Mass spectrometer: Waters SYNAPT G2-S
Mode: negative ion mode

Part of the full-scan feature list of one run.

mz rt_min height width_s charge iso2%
463.164 6.03 6.4e2 6 - -
451.222 6.03 5.7e2 8 - -
263.005 6.03 5.3e2 8 - -
411.167 6.03 4.5e2 7 - -
201.023 6.03 4.4e2 15 - -
311.151 6.03 4.2e2 6 - -
391.152 6.03 4.2e2 11 - -
346.134 6.04 4.7e3 6 1 -
431.228 6.04 2.3e3 5 - -
409.188 6.04 2.0e3 6 - -
495.226 6.04 1.7e3 8 1 -
367.013 6.04 1.3e3 6 - -
303.218 6.04 1.2e3 7 - -
273.171 6.04 1.0e3 5 - -
343.214 6.04 9.2e2 8 - -
229.018 6.04 4.7e2 6 - -
475.089 6.07 2.4e3 6 - -
373.187 6.07 1.8e3 5 - -
375.203 6.07 1.6e3 6 - -
385.188 6.07 1.4e3 4 - -
419.230 6.07 9.8e2 5 - -
270.172 6.07 9.8e2 10 - -
299.058 6.07 9.5e2 10 - -
459.224 6.07 9.1e2 17 - -
596.278 6.07 6.8e2 6 - -
421.157 6.07 4.5e2 7 - -
387.167 6.09 3.3e3 6 - -
256.156 6.09 1.9e3 4 - -
507.153 6.09 1.8e3 4 - -
457.207 6.09 1.0e3 7 - -
317.198 6.09 9.0e2 5 - -
441.214 6.09 5.7e2 15 - -
439.387 6.11 3.7e2 6 - -
213.113 6.12 2.9e3 4 - -
439.067 6.12 1.5e3 3 - -
445.071 6.12 1.3e3 5 - -
438.976 6.12 1.1e3 6 - -
439.302 6.12 1.1e3 5 - -
438.996 6.12 9.7e2 9 - -
690.257 6.12 8.8e2 5 3 -
